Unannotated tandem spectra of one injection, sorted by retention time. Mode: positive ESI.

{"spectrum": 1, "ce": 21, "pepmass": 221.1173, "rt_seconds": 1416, "ions": [[90.9767,14],[108.8445,8],[132.1376,8],[139.8732,7],[202.0775,45],[221.1173,100]]}

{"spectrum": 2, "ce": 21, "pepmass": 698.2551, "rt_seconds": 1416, "ions": [[75.8776,15],[102.0270,17],[149.0448,18],[159.0963,14],[202.0779,64],[203.0836,16],[207.0343,16],[221.0843,38],[239.0950,29],[295.1035,45],[299.0634,19],[361.7030,15],[369.1228,23],[649.0829,17],[659.4904,14],[698.2555,100]]}

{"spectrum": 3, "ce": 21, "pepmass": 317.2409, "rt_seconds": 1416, "ions": [[76.9969,22],[78.0694,20],[102.1278,76],[103.0833,20],[202.0777,100],[203.0841,23],[299.1617,31]]}

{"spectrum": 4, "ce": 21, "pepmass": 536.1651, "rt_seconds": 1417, "ions": [[63.0598,16],[70.1013,17],[156.9328,20],[202.0771,100],[216.1395,15],[299.0624,38],[424.0506,17],[424.4824,17],[439.8440,16],[536.1646,58]]}

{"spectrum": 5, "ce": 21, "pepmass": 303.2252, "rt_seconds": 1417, "ions": [[102.1277,58],[119.0782,17],[202.0772,100],[203.0845,25]]}

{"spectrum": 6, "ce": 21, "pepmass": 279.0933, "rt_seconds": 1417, "ions": [[54.9991,11],[80.9481,12],[126.0356,10],[149.0232,100],[167.0336,30],[189.9854,11],[202.0775,63],[223.2559,12],[251.0704,15],[279.0934,72]]}

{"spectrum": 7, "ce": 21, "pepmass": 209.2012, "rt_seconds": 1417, "ions": [[53.9521,2],[88.0840,2],[144.8869,2],[149.0236,2],[158.1137,2],[188.9901,1],[202.0778,10],[203.0856,2],[209.2012,100]]}

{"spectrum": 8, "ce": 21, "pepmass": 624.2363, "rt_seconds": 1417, "ions": [[202.0776,100],[202.1513,19],[221.0851,29],[221.8511,17],[225.0426,23],[239.0942,29],[256.2080,18],[295.1023,24],[413.6779,17],[624.2349,50]]}

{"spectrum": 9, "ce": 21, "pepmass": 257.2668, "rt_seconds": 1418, "ions": [[202.0782,27],[203.0825,10],[257.2666,100]]}

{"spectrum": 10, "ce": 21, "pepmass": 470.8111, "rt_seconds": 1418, "ions": [[202.0774,100],[226.1560,18],[287.9298,18],[306.3251,19]]}

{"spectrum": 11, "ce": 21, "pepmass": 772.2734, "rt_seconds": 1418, "ions": [[80.9519,21],[167.0612,22],[189.9111,28],[202.0780,100],[203.0859,24],[253.1315,22],[426.5047,21],[456.8198,22],[474.0551,23],[530.7458,24],[551.7068,26],[742.0817,23],[772.2720,26]]}

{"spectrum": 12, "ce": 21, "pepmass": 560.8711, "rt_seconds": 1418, "ions": [[70.0227,18],[202.0779,100],[203.0843,23],[298.1016,19],[310.1189,18],[316.6877,20],[355.1045,16],[461.9139,18],[536.9615,21]]}

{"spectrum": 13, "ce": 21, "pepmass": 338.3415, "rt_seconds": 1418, "ions": [[87.0713,13],[113.0402,12],[198.0681,13],[338.3411,100]]}

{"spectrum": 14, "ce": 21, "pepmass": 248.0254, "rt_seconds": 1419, "ions": [[60.0119,14],[99.0161,12],[106.9613,12],[173.2195,13],[174.9730,24],[248.0253,100]]}

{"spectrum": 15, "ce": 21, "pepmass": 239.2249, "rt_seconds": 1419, "ions": [[60.8891,39],[76.8852,32],[89.0595,50],[102.1278,100],[188.9774,34],[204.2250,33]]}

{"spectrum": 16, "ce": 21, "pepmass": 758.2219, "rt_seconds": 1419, "ions": [[83.8902,2],[97.0296,3],[149.0447,7],[158.1567,2],[184.0735,10],[185.1220,3],[218.9694,2],[221.0846,6],[225.0434,5],[239.0948,7],[256.9733,2],[281.0515,10],[287.8131,3],[299.0619,33],[341.0171,5],[344.9763,3],[355.0700,13],[359.0276,19],[396.0000,2],[415.0348,13],[429.0897,13],[500.3204,2],[503.1072,12],[624.9719,3],[665.3951,3],[697.4113,3],[758.2213,100]]}

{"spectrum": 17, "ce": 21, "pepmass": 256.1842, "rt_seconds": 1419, "ions": [[73.9255,1],[125.1072,2],[194.0092,14],[203.0853,12],[213.1176,2],[256.1841,100]]}

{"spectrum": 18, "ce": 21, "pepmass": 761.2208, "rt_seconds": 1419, "ions": [[127.0585,7],[184.0733,100],[191.1452,7],[242.7752,8],[301.0585,10],[408.9899,6],[455.6714,7],[460.0798,7],[585.8394,7],[739.6747,8],[761.2200,87]]}

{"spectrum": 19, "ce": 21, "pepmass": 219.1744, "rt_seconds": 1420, "ions": [[78.9934,7],[174.9024,6],[219.1742,100]]}

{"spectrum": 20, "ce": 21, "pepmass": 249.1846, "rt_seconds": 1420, "ions": [[51.0719,23],[78.9016,27],[137.1809,21],[167.0403,21],[241.0959,22],[249.1844,100]]}

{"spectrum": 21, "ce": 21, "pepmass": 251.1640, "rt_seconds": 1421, "ions": [[58.0130,19],[146.1245,17],[203.0858,100],[223.0762,19],[233.1891,18],[251.1638,98]]}

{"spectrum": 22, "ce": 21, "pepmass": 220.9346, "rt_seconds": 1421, "ions": [[53.9956,25],[90.9766,100],[216.1206,20]]}

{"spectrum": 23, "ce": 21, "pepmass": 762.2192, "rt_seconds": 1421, "ions": [[107.0283,17],[117.9616,24],[118.0394,17],[184.0737,73],[187.2132,17],[230.1552,16],[271.9185,19],[308.6941,16],[435.1019,21],[629.2641,18],[762.2156,100]]}

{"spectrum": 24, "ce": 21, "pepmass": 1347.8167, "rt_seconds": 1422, "ions": [[151.0215,85],[163.4950,79],[170.6459,100],[178.7479,82],[300.2576,94],[386.4805,81],[698.6165,97]]}

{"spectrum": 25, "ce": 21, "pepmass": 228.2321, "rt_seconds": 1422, "ions": [[52.9760,7],[82.9326,6],[91.0690,7],[148.8846,6],[152.9632,6],[160.9467,5],[193.2149,5],[203.0851,30],[228.2322,100]]}

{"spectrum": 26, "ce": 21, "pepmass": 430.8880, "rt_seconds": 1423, "ions": [[103.9267,27],[135.9700,31],[158.9638,100],[293.0451,27],[298.0844,31],[323.3150,39],[416.0828,36]]}

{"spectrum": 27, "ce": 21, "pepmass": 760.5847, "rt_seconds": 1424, "ions": [[86.0780,8],[149.0451,12],[184.0731,100],[221.0840,17],[225.0434,11],[238.0860,10],[239.0949,9],[239.7303,9],[281.0507,22],[299.0623,28],[300.0623,18],[301.0586,30],[355.0692,14],[357.0686,9],[359.0302,21],[361.0266,24],[416.0374,12],[417.0334,12],[429.0890,13],[430.0891,12],[433.0747,11],[504.1064,13],[588.0045,9],[611.4213,9],[744.7124,9],[760.5858,76]]}

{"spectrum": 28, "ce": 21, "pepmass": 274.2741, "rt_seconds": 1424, "ions": [[132.9909,15],[219.8750,15],[274.2737,100]]}

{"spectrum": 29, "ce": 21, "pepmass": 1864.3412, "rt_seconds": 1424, "ions": [[163.0265,18],[168.9415,19],[177.1216,18],[203.0860,100],[242.2752,20],[263.2823,19],[461.8963,20],[508.4763,19],[614.0953,18],[1277.0309,20],[1509.6106,20]]}

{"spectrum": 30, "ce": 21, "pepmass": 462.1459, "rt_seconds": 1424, "ions": [[138.8363,100],[143.8592,81],[152.0304,83],[193.7998,80],[221.1188,87],[247.2310,78],[353.3476,86]]}

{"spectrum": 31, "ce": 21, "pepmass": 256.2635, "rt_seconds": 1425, "ions": [[194.0091,12],[241.2759,1],[256.2634,100]]}

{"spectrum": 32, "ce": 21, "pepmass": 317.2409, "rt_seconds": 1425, "ions": [[56.9873,22],[102.1277,100],[118.8973,21],[124.0924,24]]}

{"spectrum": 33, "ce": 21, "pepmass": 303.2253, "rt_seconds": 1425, "ions": [[66.0038,32],[102.1277,100],[239.9357,32],[271.8034,33],[281.9363,33]]}

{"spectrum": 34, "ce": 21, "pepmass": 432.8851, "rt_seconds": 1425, "ions": [[59.6610,89],[60.1290,83],[70.6161,76],[81.6221,93],[136.6465,79],[152.2985,99],[156.7290,93],[164.9456,100],[192.3436,86],[235.3025,93]]}

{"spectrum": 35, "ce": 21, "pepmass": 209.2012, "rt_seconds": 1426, "ions": [[51.9274,2],[74.9151,2],[75.9468,2],[89.1046,2],[209.2011,100]]}

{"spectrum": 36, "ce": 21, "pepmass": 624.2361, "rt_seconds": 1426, "ions": [[77.6242,26],[180.3928,26],[198.5654,26],[221.0846,35],[318.9823,33],[624.2354,100]]}

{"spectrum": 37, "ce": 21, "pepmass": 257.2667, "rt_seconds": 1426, "ions": [[147.9645,7],[150.8440,7],[195.0130,11],[203.0858,41],[257.2669,100]]}

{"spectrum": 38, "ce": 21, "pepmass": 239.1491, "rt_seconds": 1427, "ions": [[89.0598,56],[102.1279,100],[147.1476,42],[209.9017,52],[239.1463,62]]}

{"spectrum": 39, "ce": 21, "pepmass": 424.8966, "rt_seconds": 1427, "ions": [[50.0560,19],[53.9897,16],[66.0622,18],[90.9763,17],[125.9482,16],[158.9639,63],[203.0854,100],[271.1827,17],[288.9220,34],[371.2684,19],[424.8960,36]]}

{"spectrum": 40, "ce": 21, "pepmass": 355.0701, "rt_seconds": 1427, "ions": [[63.9911,8],[73.0469,10],[151.1685,7],[203.0851,51],[285.0090,14],[355.0699,100]]}

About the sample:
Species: Homo sapiens; human cytomegalovirus
Acquired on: Thermo Orbitrap Exploris 240
Preparation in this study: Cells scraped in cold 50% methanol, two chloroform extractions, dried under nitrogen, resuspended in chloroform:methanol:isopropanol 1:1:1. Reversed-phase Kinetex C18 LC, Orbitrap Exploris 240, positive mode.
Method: positive mode, reversed phase C18
Dose: 100 ug/mL
Material: cultured primary fibroblast cells
Time: 72 hours post infection
Strain: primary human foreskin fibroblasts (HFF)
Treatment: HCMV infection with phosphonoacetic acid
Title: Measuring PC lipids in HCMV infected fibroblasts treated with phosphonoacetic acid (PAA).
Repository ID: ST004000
